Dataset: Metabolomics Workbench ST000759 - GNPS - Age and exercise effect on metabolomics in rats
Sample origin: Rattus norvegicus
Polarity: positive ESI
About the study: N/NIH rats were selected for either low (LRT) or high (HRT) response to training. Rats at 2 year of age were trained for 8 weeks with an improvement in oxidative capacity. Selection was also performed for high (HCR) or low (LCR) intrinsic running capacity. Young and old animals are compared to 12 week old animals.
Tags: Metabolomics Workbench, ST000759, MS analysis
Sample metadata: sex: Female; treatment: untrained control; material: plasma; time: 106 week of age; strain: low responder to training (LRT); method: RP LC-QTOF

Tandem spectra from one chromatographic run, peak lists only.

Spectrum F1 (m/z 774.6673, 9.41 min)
mz	Abund [%]
88.1130	12
184.0731	3
453.3760	1
518.4923	1
520.5018	2
756.5356	1
756.5644	1
774.6704	100

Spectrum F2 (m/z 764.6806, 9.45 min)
mz	Abund [%]
88.1150	1
102.1290	21
184.0742	3
185.0753	1
263.2365	1
399.3283	1
411.3088	1
413.2559	1
465.3970	6
467.4050	10
490.3954	1
491.4062	11
493.4207	9
493.4570	1
495.4314	1
496.4306	1
519.4380	5
521.4504	3
522.5176	1
525.4698	1
547.4673	7
549.4808	1
561.4879	1
575.5012	16
577.5201	1
579.5311	15
603.5275	2
729.6024	2
746.7388	1
747.4722	1
747.6312	2
762.1654	1
764.6720	100

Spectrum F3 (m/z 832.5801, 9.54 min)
mz	Abund [%]
146.9815	1
184.0714	2
341.3056	1
355.0682	1
627.5385	1
649.5125	10
773.5051	8
815.6736	2
832.5776	100

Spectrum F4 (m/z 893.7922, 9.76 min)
mz	Abund [%]
201.1635	5
267.2111	5
268.2139	3
285.2216	8
286.2254	4
311.2553	7
312.2585	4
313.2733	3
335.2581	2
337.2742	6
338.2768	3
547.4698	36
548.4733	54
571.4706	4
572.4743	6
573.4856	64
574.4885	100
576.5041	4
578.5198	3
580.5381	2
592.5016	3
594.5153	3
595.4694	11
596.4729	21
597.4846	6
598.4884	12
619.4694	7
620.4739	18
621.4854	16
622.4888	37
647.5031	4
648.5045	10
858.6982	5
876.7122	56
890.8854	5

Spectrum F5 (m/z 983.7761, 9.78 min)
mz	Abund [%]
59.0628	3
88.1136	1
623.5060	1
636.5129	1
898.6934	38
901.6842	1
923.6984	12
925.7118	10
966.7433	2
983.7716	100

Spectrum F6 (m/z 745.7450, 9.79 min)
mz	Abund [%]
88.1143	24
184.0791	3
185.0777	2
467.4246	4
489.3958	7
663.4942	15
685.4315	3
745.7446	100

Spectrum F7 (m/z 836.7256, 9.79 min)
mz	Abund [%]
88.1133	22
184.0735	8
537.4565	3
549.4832	17
551.4999	22
563.4764	4
575.5096	6
577.5154	100
605.5472	6
777.6060	3
819.5947	2
819.7019	6

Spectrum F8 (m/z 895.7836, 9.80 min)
mz	Abund [%]
261.2205	4
263.2362	3
337.2722	3
338.2757	2
547.4699	3
548.4732	9
549.4755	12
550.4787	8
573.4832	3
574.4868	6
575.4966	5
576.4982	7
595.4681	4
596.4713	7
597.4839	48
598.4870	100
599.5003	32
600.5024	66
601.5156	2
602.5172	5
623.4966	2
624.4977	4
649.5042	3
650.5121	4
860.7125	9
878.7242	87

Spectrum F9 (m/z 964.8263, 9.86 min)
mz	Abund [%]
88.1130	20
102.1282	1
603.5323	2
964.8228	100

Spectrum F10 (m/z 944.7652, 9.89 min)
mz	Abund [%]
263.2361	3
269.2251	2
293.2251	4
311.2359	7
337.2725	8
339.2878	2
573.4614	1
597.4824	4
599.4971	69
601.5118	4
621.4808	2
623.4978	13
625.5136	10
645.4802	7
647.4969	42
649.5132	7
909.7258	3
927.7344	35
941.7424	3
944.7598	100

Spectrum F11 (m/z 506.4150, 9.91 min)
mz	Abund [%]
88.1138	14
102.1319	5
116.1441	100
506.4186	27

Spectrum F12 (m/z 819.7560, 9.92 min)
mz	Abund [%]
261.2212	5
262.2245	3
263.2365	2
285.2433	2
313.2737	3
314.2747	2
519.4374	9
520.4402	17
521.4534	37
522.4575	65
523.4669	27
524.4727	58
545.4543	43
546.4572	92
547.4702	35
548.4733	66
549.4854	10
550.4888	24
573.4845	39
574.4881	100
575.4991	21
576.5034	51
578.5197	5
601.5146	4
602.5189	11
604.5374	7
784.6835	11
802.6924	35
817.0917	2

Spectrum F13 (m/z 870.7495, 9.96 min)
mz	Abund [%]
237.2207	3
245.2259	3
261.2206	7
263.2362	9
311.2571	4
317.2465	2
319.2622	3
337.2730	7
525.4677	3
547.4697	3
571.4679	32
573.4819	100
575.4974	46
597.4832	32
599.4971	89
601.5120	12
625.5121	2
835.7109	13
853.7192	87
867.9701	5
870.7455	95

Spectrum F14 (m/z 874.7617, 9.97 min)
mz	Abund [%]
572.4730	1
573.4835	2
574.4874	4
575.4908	10
576.4959	12
577.4979	9
578.5086	2
579.5157	1
599.4971	2
600.4971	3
601.5044	6
602.5095	8
603.5117	5
787.6038	2
839.7191	1
856.7382	1
857.7324	12
874.7574	100

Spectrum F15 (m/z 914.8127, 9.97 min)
mz	Abund [%]
88.1141	24
575.5032	1
577.5190	2
599.5020	1
601.5177	3
603.5316	19
615.4927	1
897.7472	4
911.8932	1
914.8061	100

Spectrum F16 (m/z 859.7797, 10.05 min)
mz	Abund [%]
263.2355	3
559.4704	6
560.4720	12
561.4852	60
562.4887	100
563.5001	5
564.5031	9
573.4837	7
574.4886	15
575.4995	4
576.5046	8
585.4840	4
586.4884	9
587.5007	7
588.5034	16
599.5013	31
600.5045	70
601.5162	3
602.5193	6
824.7156	6
842.7271	52

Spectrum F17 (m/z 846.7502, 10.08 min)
mz	Abund [%]
237.2207	3
263.2366	6
265.2518	2
311.2570	2
313.2721	2
547.4677	69
549.4833	77
573.4828	77
575.4980	100
577.5132	4
601.5143	48
603.5317	2
811.7123	4
829.7225	26
844.0453	3
846.7466	81

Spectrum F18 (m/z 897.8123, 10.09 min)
mz	Abund [%]
203.1796	4
269.2268	4
270.2299	2
287.2371	8
288.2410	4
311.2584	3
313.2693	9
314.2717	5
337.2738	5
339.2888	4
340.2920	2
549.4858	19
550.4891	26
573.4852	3
574.4903	5
575.5004	49
576.5035	100
577.5168	13
578.5191	21
597.4857	13
598.4884	26
599.5011	15
600.5044	29
601.5163	7
602.5205	14
603.5330	3
604.5347	6
623.5011	23
624.5043	46
625.5179	11
626.5197	25
651.5315	3
652.5356	8
862.7327	8
880.7416	67
894.9028	4

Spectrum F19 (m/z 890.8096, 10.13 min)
mz	Abund [%]
88.1132	14
264.2647	1
574.4824	1
575.4991	6
577.5166	22
578.5225	1
579.5395	1
586.5789	1
590.4825	1
591.4940	1
603.5286	1
605.5477	1
617.5054	2
830.7260	1
873.7192	1
873.7512	3
890.8036	100

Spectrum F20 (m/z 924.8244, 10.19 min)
mz	Abund [%]
201.1633	3
203.1787	3
269.2245	3
285.2211	3
286.2236	3
287.2347	4
288.2393	3
313.2577	7
314.2629	6
337.2730	4
338.2757	3
339.2881	9
340.2921	8
341.2953	3
575.4999	15
576.5046	35
577.5099	43
578.5199	37
579.5229	32
601.5153	22
602.5198	47
603.5253	61
604.5350	49
605.5386	49
623.4975	12
624.5035	37
625.5093	54
626.5206	27
627.5234	39
649.5177	7
650.5187	29
651.5234	42
889.7479	9
906.7587	3
907.7609	100
921.8345	6

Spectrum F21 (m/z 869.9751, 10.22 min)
mz	Abund [%]
89.1133	3
580.5298	13
599.5017	34
782.5515	100
852.6514	32

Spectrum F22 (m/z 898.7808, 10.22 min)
mz	Abund [%]
245.2259	3
261.2210	5
263.2366	9
265.2523	4
289.2526	3
319.2625	3
337.2733	6
339.2887	8
525.4652	3
551.4964	2
552.5046	4
553.5071	3
573.4855	3
575.4997	29
577.5156	7
597.4838	2
599.4983	86
601.5139	100
603.5277	37
617.5106	2
625.5142	29
627.5318	10
863.7437	16
881.7515	98
895.9141	6
898.7784	87

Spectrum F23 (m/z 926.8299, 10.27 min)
mz	Abund [%]
289.2496	2
313.2547	4
314.2605	3
339.2868	3
340.2928	3
575.5003	4
576.5032	10
577.5101	15
578.5186	23
579.5228	34
580.5252	26
581.5283	12
598.4855	2
599.4930	3
600.5042	5
601.5140	17
602.5187	36
603.5232	37
604.5334	7
605.5347	7
625.5126	15
626.5175	46
627.5229	59
628.5339	34
629.5385	41
630.5498	4
631.5549	4
651.5241	8
652.5315	20
653.5350	22
654.5461	2
655.5520	3
891.7611	12
908.7672	4
909.7758	100
923.8402	5

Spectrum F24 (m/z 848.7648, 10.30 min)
mz	Abund [%]
239.2370	4
265.2527	5
313.2740	3
339.2894	2
549.4827	100
551.5013	30
575.4979	97
577.5132	81
603.5294	44
831.7380	17
846.0568	5
848.7622	58

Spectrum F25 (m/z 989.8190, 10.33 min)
mz	Abund [%]
59.0647	5
88.1133	3
132.1363	2
159.1232	2
549.4872	2
575.5005	8
577.4962	2
577.5275	3
644.5628	3
869.6836	3
904.7206	14
904.7537	16
907.7529	2
929.7084	76
929.7690	7
930.7067	13
931.7654	6
972.7907	4
989.8211	100

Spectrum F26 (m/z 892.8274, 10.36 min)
mz	Abund [%]
59.0615	1
60.0837	1
88.1136	13
551.5187	1
575.3594	1
575.3916	1
575.5081	2
576.4857	1
576.5108	2
577.4906	1
577.5122	5
577.5375	1
579.5295	1
601.5086	1
607.5546	1
636.6333	2
815.6085	1
827.6484	3
832.7565	1
857.6855	2
857.7089	2
874.8282	1
875.7000	1
875.7368	1
875.7605	1
889.9583	1
892.8196	100

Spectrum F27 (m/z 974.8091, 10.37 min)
mz	Abund [%]
116.1437	2
117.1467	1
203.1789	1
269.2235	1
287.2352	1
341.3043	2
387.2865	1
627.5260	6
629.5452	11
647.4945	1
649.5138	1
651.5303	2
653.5447	11
655.5555	1
673.5125	7
939.7682	1
957.7814	6
974.8082	100

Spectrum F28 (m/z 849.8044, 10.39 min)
mz	Abund [%]
548.4732	2
549.4854	10
550.4890	18
551.5013	26
552.5046	47
575.5009	52
576.5040	100
577.5160	9
578.5197	19
604.5347	4
832.7417	3

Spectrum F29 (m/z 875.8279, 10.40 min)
mz	Abund [%]
239.2366	3
245.2262	3
263.2367	9
264.2403	4
265.2523	4
313.2734	5
314.2768	3
339.2891	3
340.2923	2
574.4883	3
575.4984	68
576.5021	89
577.5135	65
578.5170	83
601.5135	72
602.5176	100
603.5341	7
604.5309	17
840.7474	8
858.7563	50
872.9916	7

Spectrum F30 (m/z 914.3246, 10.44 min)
mz	Abund [%]
575.4958	1
577.5162	2
591.5305	2
592.5327	3
599.4987	2
601.5145	2
603.5303	2
608.8538	2
609.8618	25
610.8671	31
611.8735	22
612.8807	12
613.8870	5
614.5202	1
614.8811	1
615.5268	1
626.5143	1
627.5331	2
883.7672	1
896.7676	1
900.7998	1
911.4203	1
914.3196	100
